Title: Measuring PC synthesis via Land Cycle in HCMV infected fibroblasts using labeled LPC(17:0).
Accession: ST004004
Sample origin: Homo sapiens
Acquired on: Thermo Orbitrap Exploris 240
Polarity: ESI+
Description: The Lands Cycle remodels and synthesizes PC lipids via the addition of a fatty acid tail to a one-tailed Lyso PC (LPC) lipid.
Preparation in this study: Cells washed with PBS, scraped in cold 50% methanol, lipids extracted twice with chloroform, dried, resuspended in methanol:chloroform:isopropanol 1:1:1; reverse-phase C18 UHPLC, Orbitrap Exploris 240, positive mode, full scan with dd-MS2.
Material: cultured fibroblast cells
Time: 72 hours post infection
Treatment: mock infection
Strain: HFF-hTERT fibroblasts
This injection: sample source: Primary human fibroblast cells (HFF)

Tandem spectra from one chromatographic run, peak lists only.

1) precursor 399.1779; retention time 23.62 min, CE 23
62.927/2
63.081/2
80.071/2
88.979/2
100.947/2
202.078/10
203.082/2
220.900/2
228.963/2
399.178/100

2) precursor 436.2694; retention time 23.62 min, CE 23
88.978/22
91.093/16
128.043/15
194.940/15
202.078/100
213.755/15

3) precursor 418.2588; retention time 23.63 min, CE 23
88.978/36
106.040/26
114.018/26
202.078/100
227.242/23
228.970/30
316.008/23

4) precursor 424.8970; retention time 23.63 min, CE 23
67.044/11
170.982/14
202.078/100
233.253/15

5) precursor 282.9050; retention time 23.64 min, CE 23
74.877/88
123.146/96
217.136/100
252.267/100

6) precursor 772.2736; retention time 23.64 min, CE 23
80.948/100
89.090/82
98.972/74
104.060/84
144.160/87
191.112/92
225.127/70
331.083/76
346.982/83
699.080/73

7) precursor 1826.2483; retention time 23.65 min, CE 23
151.748/43
167.533/42
202.089/100
287.935/55
299.973/48
395.177/45
423.320/52
641.878/52
646.938/52
817.924/62
970.076/53
975.867/47
1170.183/51
1296.450/55
1503.549/56

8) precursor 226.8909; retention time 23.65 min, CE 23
72.940/98
103.019/100
170.874/98
199.192/95
205.784/88

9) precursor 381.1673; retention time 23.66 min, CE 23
54.975/5
56.062/6
66.085/5
68.951/5
116.948/6
133.887/5
152.960/6
189.858/6
196.924/6
228.971/10
231.247/7
300.184/6
316.061/6
324.355/6
381.167/100

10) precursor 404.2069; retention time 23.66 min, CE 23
62.545/76
71.361/93
73.415/79
85.942/100
115.592/98
143.756/87

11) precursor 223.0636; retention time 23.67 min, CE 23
57.950/21
67.983/22
89.050/22
121.989/21
147.811/23
223.064/100

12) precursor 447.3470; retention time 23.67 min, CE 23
123.856/80
165.863/83
208.225/100
228.965/96
371.177/92
421.733/85

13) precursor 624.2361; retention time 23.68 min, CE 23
67.888/90
69.063/78
134.004/77
228.969/94
504.881/100

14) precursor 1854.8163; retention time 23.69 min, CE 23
158.902/23
202.089/40
210.406/22
228.956/43
228.971/100
229.690/24
263.349/21
284.352/25
349.585/20
491.914/25
507.757/21
515.547/24
522.927/24
1056.078/26
1469.090/25
1632.462/26

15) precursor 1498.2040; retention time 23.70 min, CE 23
331.405/85
465.013/100
725.469/84
1166.036/84
1267.165/95

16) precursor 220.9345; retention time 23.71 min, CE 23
90.977/100
120.159/15
134.032/15
145.171/15
202.089/30

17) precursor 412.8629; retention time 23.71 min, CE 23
56.891/25
101.078/21
101.111/22
108.919/18
112.943/22
120.024/19
173.091/21
173.973/27
202.089/42
228.962/100
245.911/23
262.055/24

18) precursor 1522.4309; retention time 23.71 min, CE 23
228.968/100
272.476/76
323.492/88
427.602/79
962.695/81
1158.262/94
1317.924/98
1497.786/98

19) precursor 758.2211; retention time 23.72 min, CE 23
149.045/14
160.098/6
167.055/16
203.086/34
221.085/11
225.043/11
239.095/26
272.981/7
281.051/40
291.077/6
295.103/14
299.061/100
341.020/10
355.070/47
359.028/45
415.036/50
429.088/74
503.107/59
625.214/6
657.114/6
726.401/7
758.220/8

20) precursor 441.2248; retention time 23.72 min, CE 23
61.003/3
80.064/4
124.132/3
156.120/4
228.955/5
228.971/20
416.938/4
429.472/4
441.225/100

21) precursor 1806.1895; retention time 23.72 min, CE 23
153.965/52
155.051/48
167.397/45
202.089/100
205.899/56
228.961/53
1378.201/53
1576.300/55
1761.611/53

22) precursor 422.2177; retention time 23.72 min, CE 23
60.895/46
86.083/46
109.920/46
202.089/100
273.087/46

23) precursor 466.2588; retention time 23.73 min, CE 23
64.916/88
92.875/87
185.824/100
213.884/76

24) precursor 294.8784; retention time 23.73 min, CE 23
57.898/54
90.041/52
164.920/90
202.050/50
202.089/100
228.962/63

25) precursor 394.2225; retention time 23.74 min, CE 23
72.085/82
153.064/88
173.193/100
217.268/92
239.257/88
348.688/96
390.175/87

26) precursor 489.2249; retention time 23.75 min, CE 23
77.933/5
211.974/4
228.974/6
269.747/4
489.224/100

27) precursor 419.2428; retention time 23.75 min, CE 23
200.893/40
202.089/100
228.959/57
365.786/49
383.149/49

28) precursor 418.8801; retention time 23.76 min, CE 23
202.089/100
320.899/56
349.249/45
350.891/70

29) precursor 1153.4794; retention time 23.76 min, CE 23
122.107/89
143.554/88
151.471/95
157.298/91
167.803/89
441.608/100
799.507/97

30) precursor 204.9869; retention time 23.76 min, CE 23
88.978/14
142.074/10
204.987/100

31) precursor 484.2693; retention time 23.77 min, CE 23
55.955/28
102.049/25
125.020/26
158.999/25
212.765/27
484.275/100

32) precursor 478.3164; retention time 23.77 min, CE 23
58.318/94
65.052/87
67.182/88
67.446/100
80.215/91
81.328/91
96.812/96
102.771/85
116.461/95
122.144/100
134.918/87
152.560/94
385.503/89

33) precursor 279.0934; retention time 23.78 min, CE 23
76.075/7
88.978/9
97.042/6
184.099/8
258.073/7
262.966/7
279.093/100

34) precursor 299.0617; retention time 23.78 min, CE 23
74.022/100
76.968/89
131.989/85
173.030/81
245.212/95

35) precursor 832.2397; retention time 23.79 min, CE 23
107.967/10
129.021/9
141.892/10
193.046/10
202.089/15
221.084/14
228.962/21
228.974/13
239.095/18
281.052/10
284.133/11
299.063/42
355.070/100
415.038/13
429.089/33
432.368/11
682.857/12

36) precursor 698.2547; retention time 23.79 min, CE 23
88.978/52
201.156/35
221.085/71
223.882/32
228.956/53
228.970/100
239.096/38
257.220/33
260.079/35
275.092/33
281.051/31
283.764/32
322.285/35
369.122/79
401.948/35
552.536/36
602.760/35
623.641/41

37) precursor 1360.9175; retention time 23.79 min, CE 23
157.071/72
540.641/100
553.252/80
1312.355/92

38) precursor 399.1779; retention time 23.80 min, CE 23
51.075/2
80.084/2
101.904/2
102.905/2
207.181/2
228.970/3
253.149/3
349.225/2
399.178/100

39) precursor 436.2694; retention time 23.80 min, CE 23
56.048/31
83.899/34
98.954/26
117.949/28
226.781/31
228.959/100
228.975/100
253.866/28
428.912/31
430.120/28

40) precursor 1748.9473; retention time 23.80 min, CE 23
238.553/76
319.480/88
350.651/99
552.040/86
607.300/75
782.306/93
1312.581/84
1553.658/100

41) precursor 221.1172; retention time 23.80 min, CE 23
76.031/5
90.977/31
93.930/5
203.085/24
221.117/100

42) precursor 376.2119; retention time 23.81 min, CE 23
92.042/100
166.058/89
186.237/100
199.858/96
326.945/91

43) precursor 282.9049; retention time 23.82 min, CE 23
60.028/52
96.121/45
114.989/46
154.033/52
228.964/100

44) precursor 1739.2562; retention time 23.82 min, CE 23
377.129/86
653.880/78
1449.070/100

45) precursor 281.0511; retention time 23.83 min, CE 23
85.928/51
111.131/53
202.089/100
251.743/59
281.052/94

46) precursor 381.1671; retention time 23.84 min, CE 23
95.101/5
109.915/5
154.883/6
168.988/6
219.072/6
228.968/12
356.402/5
381.167/100

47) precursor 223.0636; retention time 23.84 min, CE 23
58.090/22
148.136/19
158.097/18
182.845/21
223.063/100

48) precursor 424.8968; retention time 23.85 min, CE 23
50.058/13
79.008/13
89.098/14
91.055/14
111.938/13
126.829/14
172.051/14
174.908/15
182.806/13
198.877/15
200.090/12
202.078/100
356.848/15

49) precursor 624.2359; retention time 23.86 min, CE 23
120.921/17
140.867/19
158.029/16
158.163/17
165.904/16
202.078/100
343.149/19
488.708/18
496.013/19
563.334/20
571.981/24

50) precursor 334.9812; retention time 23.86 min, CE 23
65.014/14
173.122/14
202.078/100
203.082/17
205.024/17

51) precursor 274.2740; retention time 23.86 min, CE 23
57.965/6
62.958/5
80.068/6
202.077/45
203.082/10
228.966/35
274.274/100
